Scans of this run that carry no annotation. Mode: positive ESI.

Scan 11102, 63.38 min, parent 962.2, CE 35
strong (>30%): 395.2 564.4 779.5 857.6 901.8 918.9 934.0
medium (5-30%): 491.3 607.4 670.5 753.5

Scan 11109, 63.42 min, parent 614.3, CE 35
strong (>30%): 539.4 591.0 596.4
medium (5-30%): 262.5 273.4 277.0 306.3 337.4 358.2 379.6 388.3 421.7 443.2 454.4 457.4 480.3 498.7 500.0 501.2 508.4 554.5 568.7 569.5 576.3 589.7 594.4 597.4 600.1

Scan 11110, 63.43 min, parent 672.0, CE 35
strong (>30%): 309.9 324.9 328.3 439.6 479.1 499.2 533.7 567.5 573.4 581.6 583.7 613.5 626.1 626.8 635.6 651.1 653.2 654.0
medium (5-30%): 247.2 284.4 314.1 387.5 423.4 463.9 476.1 497.4 563.3 627.5

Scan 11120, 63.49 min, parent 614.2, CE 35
strong (>30%): 569.9 596.1
medium (5-30%): 191.0 254.4 272.1 306.6 307.9 350.1 380.9 383.6 430.5 434.3 447.6 461.8 468.2 481.3 496.1 506.0 510.3 513.5 555.6 560.3 567.5 569.2 577.6 578.7 599.1 613.9

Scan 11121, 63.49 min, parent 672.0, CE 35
strong (>30%): 515.0 653.4
medium (5-30%): 253.1 297.3 298.2 340.3 353.3 355.2 391.1 440.3 488.1 509.4 523.2 525.4 527.5 528.5 531.1 540.3 559.2 581.4 583.6 584.6 589.6 607.1 630.8 648.6 654.2 654.8

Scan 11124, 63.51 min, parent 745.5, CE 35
strong (>30%): 359.3 624.5 673.6 688.3 701.1 726.7 727.4
medium (5-30%): 215.1 235.3 269.1 270.7 325.2 356.9 385.0 433.4 509.1 515.2 516.7 564.7 641.2 643.1 671.1 699.3 707.0 735.8

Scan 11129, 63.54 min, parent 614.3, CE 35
strong (>30%): 428.1 507.7 554.2 569.3 578.1 579.4 595.3 596.4 605.6
medium (5-30%): 271.2 293.1 294.6 310.1 351.4 381.3 397.1 422.4 453.1 473.6 493.3 510.0 515.3 524.8 555.5 561.5 567.7 575.1 591.8

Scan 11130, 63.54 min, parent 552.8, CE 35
strong (>30%): 302.3 323.4 493.3 517.3 533.8 534.5 535.3
medium (5-30%): 184.2 205.1 255.0 310.5 321.1 352.3 371.6 379.3 393.4 454.5 472.3 479.3 480.3 495.6 498.5 506.4 507.6 508.4 516.1 521.2 523.6

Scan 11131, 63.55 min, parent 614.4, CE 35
strong (>30%): 325.1 350.5 422.6 456.4 551.6 568.4 596.2 597.4 605.4
medium (5-30%): 227.0 368.2 439.2 453.1 465.9 478.7 481.2 482.2 521.3 526.1 540.4 546.0 555.2 556.6 571.5 572.9 587.5 591.5 614.6

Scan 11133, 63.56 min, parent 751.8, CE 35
strong (>30%): 226.9 323.9 325.3 396.9 416.9 423.1 429.2 443.1 449.4 476.4 477.2 502.3 559.2 604.7 607.4 706.1 709.0 715.3 733.4 739.8 743.7
medium (5-30%): 264.7 475.5 541.3 589.2 707.3 719.2 724.4

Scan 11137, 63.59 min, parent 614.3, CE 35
strong (>30%): 461.1 489.6 534.7 570.5 596.2 596.8 597.7
medium (5-30%): 265.3 277.3 291.3 353.5 367.1 369.5 408.3 409.1 442.3 450.9 469.0 485.8 490.6 525.4 553.3 554.6 555.5 559.8 567.7 578.5 604.8

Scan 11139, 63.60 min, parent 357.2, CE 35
strong (>30%): 339.3
medium (5-30%): 321.3
weak (<5%): 245.3

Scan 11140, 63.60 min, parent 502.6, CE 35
strong (>30%): 415.3 426.4 444.3 458.3 474.6 484.7 485.6 493.6
medium (5-30%): 195.0 204.9 239.2 250.0 256.1 307.0 308.4 316.3 356.1 357.5 375.1 379.3 400.6 417.2 437.3 442.3 445.3 459.4 466.5 467.3

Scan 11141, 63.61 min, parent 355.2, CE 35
strong (>30%): 337.2
medium (5-30%): 267.2 313.8 319.4
weak (<5%): 331.6

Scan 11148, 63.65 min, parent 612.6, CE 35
strong (>30%): 341.0 397.3 444.4 449.0 489.7 533.4 552.3 555.3 558.1 568.3 575.8 576.5 593.7 594.6 595.3
medium (5-30%): 302.2 323.3 338.2 387.5 432.2 497.1 511.3 529.4 563.4 585.2 590.5 602.1 603.2

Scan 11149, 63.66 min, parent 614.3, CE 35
strong (>30%): 311.8 353.1 354.0 370.5 404.4 452.5 524.5 554.8 561.1 567.7 578.3 579.3 584.0 595.8 596.5 601.7 604.9
medium (5-30%): 224.9 287.0 309.1 317.4 434.2 438.5 484.4 525.2 540.4 576.2 582.6

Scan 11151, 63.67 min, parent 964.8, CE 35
strong (>30%): 316.4 448.5 529.2 775.9 874.0 881.9 901.2 920.2 934.0

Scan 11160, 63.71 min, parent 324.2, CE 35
strong (>30%): 268.1

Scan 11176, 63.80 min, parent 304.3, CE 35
strong (>30%): 269.2 287.2
weak (<5%): 252.4

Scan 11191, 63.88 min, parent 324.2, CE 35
strong (>30%): 268.2

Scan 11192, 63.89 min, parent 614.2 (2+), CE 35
strong (>30%): 296.3 325.0 360.7 423.4 427.5 545.0 556.4 567.5 596.2 602.8 726.8 821.7
medium (5-30%): 216.2 252.7 322.3 333.5 407.5 436.7 466.5 539.4 566.5 576.1 579.0 580.1 612.7 683.0 897.8 929.2

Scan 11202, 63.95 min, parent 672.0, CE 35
strong (>30%): 461.4 483.4 575.0 581.2 610.9 653.3 654.2 660.7
medium (5-30%): 239.3 281.3 294.9 323.1 359.3 379.6 427.5 446.8 452.4 479.3 481.3 509.4 515.4 521.1 583.5 609.5 626.5 635.5 636.5 643.7

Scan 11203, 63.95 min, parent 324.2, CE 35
strong (>30%): 268.1

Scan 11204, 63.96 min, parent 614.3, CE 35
strong (>30%): 279.3 349.3 517.8 546.4 578.4 587.9 596.2 597.9 598.8
medium (5-30%): 254.2 281.2 342.9 353.2 359.2 361.1 381.3 434.6 439.1 440.5 484.1 498.1 513.3 551.4 555.2 557.1 569.9 597.3 604.7

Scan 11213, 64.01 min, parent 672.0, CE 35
strong (>30%): 567.2 581.5 597.4 598.5 611.5 653.6
medium (5-30%): 295.1 367.0 397.5 408.5 409.3 418.4 425.1 427.3 465.4 489.7 512.5 513.4 551.5 553.2 555.4 573.1 612.1 613.1 618.3 625.0 627.5 652.2

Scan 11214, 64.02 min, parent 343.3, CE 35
strong (>30%): 325.2
weak (<5%): 307.2

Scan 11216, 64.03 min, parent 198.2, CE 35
strong (>30%): 68.9 80.9 82.9 93.0 94.9 97.0 107.0 111.0 120.9 128.0 180.0
medium (5-30%): 66.8 72.0 78.9 85.0 85.9 99.9 114.0 125.0 135.1 138.0 139.0 151.9 154.1 156.1 163.1 169.9 181.1

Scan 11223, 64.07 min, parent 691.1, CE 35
strong (>30%): 197.0 253.3 275.3 389.5 408.7 427.1 447.4 475.3 481.0 501.2 511.2 519.4 561.3 563.1 574.7 589.4 618.3 630.3 646.3 668.9 673.3
medium (5-30%): 361.3 432.2 517.2 533.4 558.2 670.6 677.1

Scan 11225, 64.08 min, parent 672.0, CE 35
strong (>30%): 281.2 388.3 391.7 423.4 425.2 483.4 519.9 605.3 613.3 653.2 658.0
medium (5-30%): 193.3 218.0 237.3 257.2 316.5 345.9 474.1 492.2 499.3 511.4 517.4 622.3 624.9 627.3 636.4 652.5 654.7

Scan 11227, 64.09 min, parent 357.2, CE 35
strong (>30%): 339.2
medium (5-30%): 321.3
weak (<5%): 209.2

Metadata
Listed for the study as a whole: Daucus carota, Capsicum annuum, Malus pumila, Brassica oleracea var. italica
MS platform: LTQ-FT (Thermo Fisher Scientific)
Sample: tissue: peeled fruit; isolate: KDRI2022_SE62_KP010; organism: Citrus unshiu
Project: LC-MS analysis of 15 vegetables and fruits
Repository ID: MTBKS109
